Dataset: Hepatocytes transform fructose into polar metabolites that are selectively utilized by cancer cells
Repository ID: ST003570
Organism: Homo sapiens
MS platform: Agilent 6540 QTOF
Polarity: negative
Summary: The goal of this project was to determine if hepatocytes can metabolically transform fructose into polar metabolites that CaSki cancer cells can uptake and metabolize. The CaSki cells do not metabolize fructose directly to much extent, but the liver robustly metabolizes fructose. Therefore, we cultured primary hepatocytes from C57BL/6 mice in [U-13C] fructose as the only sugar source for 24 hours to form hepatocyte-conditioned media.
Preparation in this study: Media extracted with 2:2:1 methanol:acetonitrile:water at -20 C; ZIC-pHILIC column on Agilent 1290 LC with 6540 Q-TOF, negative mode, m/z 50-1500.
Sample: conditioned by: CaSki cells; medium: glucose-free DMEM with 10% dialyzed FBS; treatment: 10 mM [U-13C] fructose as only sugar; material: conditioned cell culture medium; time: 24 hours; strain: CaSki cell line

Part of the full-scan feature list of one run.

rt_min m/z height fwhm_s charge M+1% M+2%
20.15 826.739 5.5e2 5 - - -
20.17 338.912 8.1e2 8 - - -
20.17 178.843 7.2e2 9 - - -
20.19 250.944 9.0e2 16 - - -
20.20 966.022 1.2e3 40 - - -
20.20 444.975 1.0e3 20 - - -
20.20 979.357 1.0e3 9 - - -
20.20 143.034 9.5e2 9 - - -
20.20 767.418 6.8e2 7 - - -
20.20 979.672 5.9e2 6 - - -
20.20 789.731 5.7e2 8 - - -
20.22 328.908 1.6e3 20 - - -
20.22 426.852 9.1e2 5 - - -
20.22 1056.649 7.5e2 12 - - -
20.22 131.973 6.5e2 9 - - -
20.22 58.030 5.4e2 7 - - -
20.24 950.683 1.1e3 14 - - -
20.24 284.267 9.7e2 8 - - -
20.24 430.849 8.5e2 9 - - -
20.24 338.915 8.2e2 10 - - -
20.24 131.968 7.2e2 24 - - -
20.25 258.915 1.0e3 17 - - -
20.25 536.818 6.6e2 6 - - -
20.27 895.702 6.3e2 9 - - -
20.27 772.745 5.9e2 7 - - -
20.27 1109.628 5.9e2 14 - - -
20.27 1162.627 5.6e2 23 - - -
20.29 107.933 9.0e2 6 - - -
20.30 230.986 1.3e3 11 - - -
20.30 878.211 8.0e2 10 - - -
20.30 825.233 6.7e2 13 - - -
20.30 288.967 5.5e2 8 - - -
20.32 683.445 6.8e2 5 - - -
20.32 494.975 6.3e2 10 - - -
20.34 453.850 1.3e3 10 - - -
20.34 826.728 9.9e2 8 - - -
20.34 324.892 9.8e2 12 - - -
20.34 280.989 9.5e2 30 - - -
20.34 1071.979 9.4e2 54 - - -
20.34 461.900 7.1e2 8 - - -
20.34 430.855 6.7e2 5 - - -
20.34 446.844 6.7e2 10 - - -
20.34 1226.596 6.1e2 9 - - -
20.34 1131.634 5.6e2 19 - - -
20.35 364.880 9.1e2 44 - - -
20.35 111.002 5.9e2 16 - - -
20.37 174.960 1.8e3 38 - - -
20.37 106.005 1.2e3 112 - - -
20.37 284.273 9.7e2 7 - - -
20.37 269.962 9.2e2 9 - - -
20.37 134.975 7.8e2 18 - - -
20.37 1285.076 6.2e2 44 - - -
20.39 185.080 1.6e3 14 - - -
20.39 123.972 1.3e3 8 - - -
20.39 732.102 9.3e2 11 - - -
20.39 180.990 5.9e2 11 - - -
20.40 560.325 8.2e2 10 - - -
20.40 1015.688 7.7e2 15 - - -
20.42 143.033 1.3e3 8 - - -
20.42 982.002 8.9e2 10 - - -
20.42 873.722 6.0e2 8 - - -
20.42 282.987 5.9e2 7 - - -
20.42 1177.934 5.7e2 11 - - -
20.42 350.873 5.7e2 20 - - -
20.42 288.971 5.6e2 4 - - -
20.44 348.887 1.7e3 6 - - -
20.44 444.981 8.2e2 17 - - -
20.44 580.315 5.8e2 19 2 80 -
20.45 802.746 1.8e3 34 - - -
20.45 1001.335 1.1e3 52 - - -
20.45 508.844 1.0e3 23 - - -
20.45 1120.649 9.7e2 13 - - -
20.45 284.276 9.4e2 9 - - -
20.45 340.894 6.7e2 12 - - -
20.45 536.814 6.7e2 22 - - -
20.45 1177.953 6.2e2 27 - - -
20.45 461.896 5.7e2 10 - - -
20.47 182.990 1.4e3 95 - - -
20.47 508.836 9.3e2 8 - - -
20.47 860.389 6.1e2 23 - - -
20.47 163.996 5.7e2 12 - - -
20.49 944.020 1.2e3 10 - - -
20.49 873.705 7.3e2 11 - - -
20.49 1213.256 6.7e2 7 - - -
20.49 461.907 6.0e2 19 - - -
20.50 273.927 7.0e2 19 - - -
20.50 419.839 5.8e2 21 - - -
20.52 547.835 1.3e3 19 - - -
20.52 96.985 1.3e3 7 - - -
20.52 277.929 9.5e2 7 - - -
20.52 1098.656 7.6e2 15 - - -
20.52 982.009 7.5e2 7 - - -
20.52 944.353 5.6e2 20 - - -
20.54 1222.615 5.5e2 22 - - -
20.55 328.907 1.5e3 42 - - -
20.55 1120.641 1.2e3 15 - - -
20.55 944.037 1.1e3 7 - - -
20.55 984.170 7.6e2 14 - - -
20.55 792.739 7.5e2 10 - - -
20.57 328.913 1.1e3 11 - - -
